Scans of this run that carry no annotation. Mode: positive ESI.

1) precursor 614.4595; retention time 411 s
87.042, 25
99.080, 23
133.085, 72
213.125, 29
235.113, 42
239.153, 35
306.155, 25
313.261, 21
329.886, 33
339.248, 23
353.219, 23
364.219, 24
369.125, 26
397.248, 21
400.283, 24
415.253, 100
415.327, 32
416.254, 42
427.227, 28
431.180, 22
506.817, 31
510.352, 32
511.292, 21
517.033, 41
528.448, 29
535.498, 29
545.547, 25
553.960, 31

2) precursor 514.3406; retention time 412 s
81.029, 37
83.084, 11
101.096, 24
108.087, 14
117.090, 100
134.089, 11
157.097, 15
175.132, 45
186.123, 61
213.116, 12
215.146, 54
233.177, 37
234.139, 12
255.155, 26
261.107, 12
291.219, 33
313.199, 24
329.189, 11
331.211, 48
371.242, 18
389.248, 65
390.252, 13
447.304, 40
448.296, 16
449.308, 13
503.312, 11
505.349, 28
514.336, 14

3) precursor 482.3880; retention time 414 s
89.058, 7
133.081, 11
177.088, 4
177.113, 12
221.147, 4
230.929, 4
239.146, 3
253.182, 3
254.189, 4
271.197, 8
283.175, 100
284.176, 14
284.862, 6
287.191, 6
289.203, 4
302.186, 3
315.216, 4
369.676, 3
385.254, 5
401.234, 4
402.245, 6
403.281, 10
465.220, 47
465.377, 16
466.216, 7
466.386, 6
467.219, 4
474.816, 3

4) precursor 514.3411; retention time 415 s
99.035, 28
99.052, 26
99.082, 23
117.092, 92
118.093, 26
157.121, 26
175.133, 64
215.141, 23
217.004, 24
231.923, 23
233.180, 52
245.140, 24
255.153, 26
283.268, 23
289.124, 32
291.220, 40
293.700, 26
313.263, 26
314.199, 33
332.388, 28
389.254, 91
395.814, 26
399.827, 23
447.288, 100
448.297, 22
471.234, 32
505.340, 44
511.844, 24

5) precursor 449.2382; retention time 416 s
369.296, 100
370.305, 22
371.303, 4

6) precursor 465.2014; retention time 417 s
139.053, 12
140.063, 9
144.079, 12
251.167, 11
252.175, 13
253.184, 21
269.180, 73
271.192, 44
271.235, 10
275.884, 10
287.190, 16
289.201, 39
305.203, 9
307.214, 17
333.254, 14
341.232, 12
359.248, 38
360.248, 14
369.300, 69
370.301, 20
373.108, 10
385.255, 22
385.908, 9
401.255, 18
403.273, 100
404.285, 13
449.247, 50
463.300, 10

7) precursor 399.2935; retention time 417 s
177.894, 8
194.031, 32
203.147, 43
294.170, 36
294.302, 29
296.287, 10
301.906, 25
311.284, 100
317.811, 8
319.234, 56
321.113, 21
325.950, 30
326.323, 30
382.262, 69
382.320, 22
383.253, 40
397.148, 17

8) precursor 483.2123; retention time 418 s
133.082, 8
163.971, 7
177.107, 8
185.139, 9
207.098, 10
239.129, 7
253.182, 25
269.178, 9
271.191, 9
273.195, 7
281.133, 9
307.221, 7
315.220, 21
365.301, 7
371.262, 8
383.254, 7
385.260, 18
389.846, 8
401.228, 15
402.228, 9
403.279, 26
429.338, 7
459.148, 11
465.217, 100
465.375, 10
466.219, 28
466.360, 13
481.284, 10

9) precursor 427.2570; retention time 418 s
89.059, 14
101.095, 2
127.150, 2
133.085, 12
142.095, 2
151.096, 51
151.139, 2
152.097, 4
191.062, 2
197.224, 3
241.249, 2
269.198, 3
285.281, 5
310.288, 2
324.326, 4
347.315, 100
348.320, 26
349.316, 3
394.273, 2

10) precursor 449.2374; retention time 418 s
369.298, 100
370.299, 23
381.337, 2

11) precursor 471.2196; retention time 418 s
86.067, 13
89.062, 7
133.084, 17
142.939, 17
163.082, 10
174.089, 9
177.123, 12
195.124, 25
196.130, 10
301.097, 6
303.216, 9
305.179, 7
347.260, 7
353.282, 8
369.296, 7
389.324, 9
390.279, 5
391.275, 5
391.341, 100
392.340, 36
392.810, 7
393.347, 9
427.296, 12
453.324, 7
461.438, 16
469.214, 5
469.249, 6
469.325, 22

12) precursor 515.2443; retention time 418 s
99.040, 24
142.938, 23
226.222, 29
272.194, 31
277.029, 21
299.084, 31
301.091, 22
303.179, 99
306.223, 23
321.193, 24
338.229, 43
339.138, 27
371.129, 26
385.253, 26
389.238, 23
395.318, 66
398.452, 25
416.381, 24
427.206, 21
435.302, 51
445.290, 34
465.199, 27
471.299, 23
495.363, 43
507.006, 33
513.238, 60
513.296, 29
513.362, 100

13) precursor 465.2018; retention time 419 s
97.099, 24
251.170, 34
253.179, 37
258.116, 24
269.185, 21
271.195, 64
283.172, 44
287.192, 23
289.199, 27
291.250, 20
304.181, 21
315.219, 32
317.253, 20
320.880, 22
333.230, 51
359.251, 23
360.248, 21
369.296, 95
370.298, 30
371.377, 21
377.256, 35
385.265, 52
403.273, 100
404.278, 29
405.282, 27
449.251, 96
450.254, 26
463.307, 52

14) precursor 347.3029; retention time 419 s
89.061, 95
113.125, 62
151.100, 100
227.039, 46
254.885, 41
285.178, 37
286.892, 52
305.192, 31
319.172, 64
328.369, 60
331.174, 24

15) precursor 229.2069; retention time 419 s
90.065, 69
103.072, 73
109.097, 75
117.093, 100
127.900, 15
167.915, 15
187.185, 78

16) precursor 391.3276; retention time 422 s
83.083, 30
89.060, 38
127.145, 26
133.083, 34
134.089, 21
145.082, 7
180.085, 43
193.224, 31
195.125, 100
285.096, 25
286.303, 38
329.306, 7
377.893, 14
389.268, 55

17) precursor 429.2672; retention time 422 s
119.077, 10
151.090, 29
209.076, 14
233.072, 54
238.116, 44
277.230, 10
303.195, 33
319.186, 31
324.323, 65
329.166, 33
337.208, 49
337.306, 30
338.882, 45
341.236, 30
343.298, 51
347.326, 100
348.308, 54
349.293, 31
351.778, 10
371.245, 22
394.238, 49
405.225, 42
411.277, 27
427.224, 62

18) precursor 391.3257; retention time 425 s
178.118, 100
182.210, 20
196.128, 74
237.166, 73
318.844, 69
332.157, 76
348.317, 26
349.178, 76
360.371, 89
371.250, 58
373.135, 55

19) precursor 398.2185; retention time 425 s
149.021, 100
164.066, 13
196.057, 5
203.142, 9
233.118, 8
237.076, 4
238.086, 6
239.098, 15
240.099, 61
241.120, 6
242.956, 6
250.086, 9
252.069, 8
267.084, 5
268.093, 34
274.947, 7
283.014, 6
296.127, 18
311.302, 6
312.292, 8
316.265, 8
357.152, 9
369.189, 14
369.226, 6
370.199, 5
381.867, 8
396.229, 6
396.457, 11

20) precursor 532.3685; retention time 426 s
87.041, 16
89.058, 11
99.081, 10
101.095, 15
102.098, 8
108.088, 11
115.073, 9
117.090, 57
137.105, 7
157.121, 9
175.131, 39
176.136, 15
177.111, 11
204.151, 7
207.005, 7
233.177, 49
239.148, 9
251.191, 9
273.204, 8
309.225, 10
322.334, 7
426.308, 8
435.367, 100
436.371, 26
452.386, 40
460.485, 9
465.358, 7
483.357, 17

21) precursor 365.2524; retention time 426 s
85.064, 76
142.932, 26
187.236, 18
196.910, 50
240.904, 66
249.100, 68
261.212, 100
320.175, 37
322.677, 58
330.987, 56
357.716, 74

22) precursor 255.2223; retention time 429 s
97.063, 30
99.077, 12
115.074, 18
121.105, 19
125.096, 31
125.131, 17
149.131, 24
153.127, 16
157.118, 11
168.149, 28
171.138, 19
171.990, 35
181.153, 32
185.157, 29
211.132, 42
219.209, 79
220.204, 16
233.933, 23
236.944, 23
237.128, 18
237.221, 100
239.122, 19
251.146, 5
255.225, 26

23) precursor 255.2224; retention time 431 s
84.065, 8
95.086, 27
97.063, 23
97.099, 24
109.101, 33
111.115, 11
115.073, 23
121.106, 11
123.121, 10
129.092, 21
133.086, 8
135.116, 24
136.122, 12
137.129, 21
139.109, 13
153.126, 14
157.119, 14
163.144, 8
167.145, 15
171.137, 25
171.178, 10
181.153, 22
185.153, 19
195.171, 12
199.170, 13
211.072, 9
219.207, 75
237.219, 100

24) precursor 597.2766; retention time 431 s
81.032, 17
157.121, 18
191.138, 14
207.059, 17
227.123, 15
231.052, 19
233.070, 18
234.070, 26
240.152, 16
251.075, 13
252.078, 12
272.025, 14
291.217, 13
307.208, 15
315.236, 19
330.663, 14
360.128, 20
385.253, 13
429.291, 14
449.304, 18
459.543, 14
473.313, 23
474.321, 14
503.313, 12
517.341, 100
518.345, 23
553.361, 17
586.371, 17

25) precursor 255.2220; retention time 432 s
85.118, 12
93.059, 14
95.084, 30
97.063, 15
101.058, 14
110.109, 17
111.079, 32
114.133, 14
115.119, 17
129.095, 9
135.119, 16
137.126, 13
139.113, 41
149.989, 13
153.130, 8
153.161, 13
158.123, 10
167.144, 23
171.169, 9
177.916, 17
185.923, 11
195.170, 13
195.211, 8
219.210, 54
220.215, 23
235.944, 15
237.218, 100
238.235, 13

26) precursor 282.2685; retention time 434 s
95.085, 94
97.099, 54
100.075, 38
109.102, 38
111.077, 37
114.092, 87
115.017, 10
125.097, 40
135.117, 32
139.116, 54
149.130, 35
156.143, 100
159.122, 10
167.142, 62
170.155, 87
198.179, 46
247.241, 96
248.244, 43
262.048, 11
265.256, 94
266.245, 33

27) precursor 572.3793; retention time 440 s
80.950, 15
99.081, 24
117.090, 43
157.101, 27
157.122, 30
175.131, 45
197.115, 32
215.145, 22
233.176, 94
273.189, 44
291.212, 28
302.207, 29
331.208, 35
331.241, 14
387.237, 16
389.256, 53
390.250, 15
391.249, 20
429.276, 17
445.274, 17
447.290, 76
503.324, 26
505.335, 100
545.357, 14
561.355, 17
563.377, 83
569.851, 15
570.385, 14

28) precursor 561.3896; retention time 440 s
77.057, 16
87.046, 49
89.055, 14
99.076, 15
101.095, 19
115.074, 39
117.091, 100
137.104, 19
157.122, 23
158.124, 15
162.020, 23
173.122, 22
175.130, 69
215.165, 16
233.088, 18
233.177, 40
247.931, 22
250.124, 14
251.179, 19
271.195, 21
273.143, 23
291.212, 30
347.254, 14
425.436, 19
446.233, 14
483.353, 31
539.854, 19
559.420, 62

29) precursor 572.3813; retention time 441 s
98.068, 21
99.079, 34
117.087, 42
175.127, 20
233.173, 28
244.164, 21
251.186, 25
253.173, 33
255.163, 26
291.217, 65
313.196, 28
317.181, 32
350.250, 32
379.283, 25
388.236, 20
389.250, 100
429.275, 25
445.276, 32
447.294, 80
448.297, 75
482.360, 24
500.371, 22
503.316, 61
505.337, 77
506.325, 26
554.379, 22
563.376, 37
565.384, 26

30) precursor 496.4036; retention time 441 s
107.082, 100
110.020, 55
117.089, 47
151.105, 51
187.026, 56
223.095, 48
253.043, 52
261.045, 45
305.110, 43
321.211, 47
339.223, 52
365.165, 36
367.288, 57
419.245, 58
419.267, 42
429.008, 39
430.870, 37
434.028, 45
441.218, 44
442.206, 52
460.783, 45
477.229, 39
477.294, 48
479.388, 89
479.502, 49
480.407, 68
494.279, 33
496.409, 49

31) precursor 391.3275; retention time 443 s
85.098, 19
89.058, 46
95.084, 13
107.068, 19
115.005, 16
125.089, 22
133.090, 44
177.112, 22
177.168, 7
178.201, 6
184.120, 6
195.122, 100
262.924, 18
285.286, 20
348.312, 19
352.943, 17
381.183, 11

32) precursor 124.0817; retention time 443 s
123.079, 23
124.086, 100

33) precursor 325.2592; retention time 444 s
111.116, 18
124.072, 63
135.117, 64
210.920, 16
237.222, 78
279.143, 100
323.254, 33

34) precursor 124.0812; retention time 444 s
123.090, 23
124.039, 18
124.086, 100
124.164, 5

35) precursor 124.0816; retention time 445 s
124.051, 4
124.086, 100
124.129, 10

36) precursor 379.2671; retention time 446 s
143.079, 68
152.099, 59
213.031, 100
213.868, 12
223.062, 59
253.284, 85
309.303, 98
329.954, 39
337.173, 60
338.199, 70
343.835, 58
351.706, 91
355.256, 79
370.179, 78
377.245, 72

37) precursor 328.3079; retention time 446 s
174.942, 66
180.983, 59
227.123, 75
254.975, 62
305.206, 100
311.292, 41

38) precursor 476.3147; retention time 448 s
82.068, 8
97.061, 12
99.079, 59
115.073, 16
117.090, 88
157.121, 100
158.125, 14
159.136, 13
175.132, 61
176.135, 17
177.121, 8
215.165, 40
233.172, 35
235.158, 7
251.054, 11
271.190, 9
291.219, 15
295.184, 11
309.708, 7
332.247, 9
363.168, 19
371.240, 17
407.307, 7
419.224, 17
428.898, 7
429.277, 20
469.308, 10
476.316, 7

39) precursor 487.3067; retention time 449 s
100.083, 26
115.075, 80
157.122, 70
157.158, 24
215.120, 29
227.130, 21
252.185, 26
264.177, 26
274.205, 23
274.901, 23
287.233, 28
305.234, 20
381.390, 21
393.235, 26
447.297, 27
468.305, 29
471.148, 22
484.816, 57
485.238, 22
485.340, 100
485.387, 21

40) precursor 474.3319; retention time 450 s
81.065, 14
99.082, 21
117.090, 100
157.120, 90
158.120, 15
161.148, 15
173.110, 13
175.135, 23
215.153, 14
233.173, 43
255.175, 20
273.159, 17
273.199, 15
295.189, 13
307.112, 15
343.186, 16
353.247, 13
359.212, 13
368.277, 14
371.264, 27
419.242, 14
429.264, 20
430.282, 22
430.362, 17
432.017, 15
456.239, 13
471.358, 74
472.355, 84

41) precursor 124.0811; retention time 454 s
124.057, 14
124.086, 100

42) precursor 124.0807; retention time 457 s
93.957, 100

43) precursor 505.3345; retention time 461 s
81.028, 14
99.080, 54
115.070, 9
116.080, 9
117.089, 84
157.123, 100
158.123, 20
175.135, 83
206.144, 9
215.166, 56
233.176, 51
234.173, 11
235.157, 10
273.203, 16
277.239, 10
291.211, 38
309.233, 17
349.258, 12
353.229, 14
371.245, 21
407.295, 10
412.266, 17
429.283, 27
465.331, 11
485.356, 10
486.312, 11
487.334, 26
488.322, 11

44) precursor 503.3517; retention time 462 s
77.058, 10
81.030, 41
81.069, 21
99.080, 86
101.094, 8
115.073, 23
117.089, 40
157.122, 100
158.125, 11
175.133, 63
206.147, 9
209.119, 8
215.166, 15
218.950, 7
233.170, 33
233.243, 14
234.182, 26
289.200, 10
291.215, 18
313.203, 12
344.164, 7
349.251, 12
367.263, 7
371.239, 18
391.325, 8
429.284, 10
465.338, 8
488.326, 9

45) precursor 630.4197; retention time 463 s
81.031, 18
101.096, 16
117.089, 100
157.121, 18
159.136, 16
175.131, 64
177.111, 14
186.121, 16
215.141, 40
233.172, 37
235.161, 14
244.160, 13
251.185, 14
255.156, 15
313.200, 23
331.211, 45
387.240, 12
389.253, 61
429.279, 16
446.281, 14
447.294, 57
448.297, 24
505.332, 65
506.336, 20
545.363, 22
561.360, 23
563.375, 36
621.415, 26

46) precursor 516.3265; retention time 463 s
89.059, 40
99.080, 43
133.083, 100
134.087, 77
157.127, 35
177.113, 37
206.135, 36
221.137, 36
232.134, 46
239.208, 36
273.161, 29
295.184, 38
362.164, 33
375.176, 41
381.288, 39
395.226, 47
450.277, 35
470.991, 50
506.364, 44
507.341, 83
507.891, 34
513.339, 73
513.841, 49

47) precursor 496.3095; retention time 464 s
89.061, 60
90.976, 94
97.099, 46
108.087, 92
133.091, 100
175.148, 61
175.211, 56
179.174, 71
188.098, 60
191.007, 66
191.137, 54
199.013, 50
239.141, 54
273.211, 61
291.221, 82
334.144, 52
347.161, 70
355.146, 72
373.714, 71
458.872, 55
461.095, 54
479.394, 67
485.284, 68
485.967, 72
489.266, 58
493.469, 67
493.804, 78
494.276, 70

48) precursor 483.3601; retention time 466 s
125.076, 5
129.171, 5
209.107, 20
258.250, 19
352.010, 23
352.303, 3
385.187, 18
410.345, 14
421.334, 10
461.104, 18
480.046, 7
480.383, 52
481.150, 17
481.260, 16
481.293, 26
481.359, 100
481.678, 14

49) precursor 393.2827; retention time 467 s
126.017, 42
149.023, 86
167.032, 68
172.111, 73
191.182, 100
229.025, 72
327.226, 70
329.218, 76
353.277, 63
356.214, 84
357.237, 53
372.876, 91
376.810, 39
377.322, 37
389.272, 28

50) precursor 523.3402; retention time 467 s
99.078, 59
113.135, 48
175.129, 82
177.167, 52
206.243, 12
233.150, 58
366.170, 12
393.319, 55
402.746, 43
408.221, 54
426.334, 37
451.339, 74
453.181, 49
466.323, 28
475.119, 43
506.345, 49
507.424, 100
512.781, 12
519.199, 30
521.379, 49

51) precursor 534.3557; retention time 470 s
81.029, 14
81.049, 8
81.068, 6
99.078, 49
99.112, 8
101.111, 7
115.073, 15
116.081, 7
117.092, 50
117.120, 8
135.100, 8
157.121, 100
157.197, 7
175.130, 40
206.139, 10
215.164, 37
233.173, 39
234.177, 7
273.199, 14
291.215, 14
292.220, 6
349.258, 9
371.239, 11
429.289, 21
465.347, 9
487.323, 6
531.416, 8
532.418, 8

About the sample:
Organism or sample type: Homo sapiens
Mass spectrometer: maXis
Material: facial skin swab
Method: C18 reverse phase, ESI positive, maXis
Extract: ethanol-water 1:1
Clinical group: healthy
Project: Shiseido skin samples
Tags: skin, beauty products
Repository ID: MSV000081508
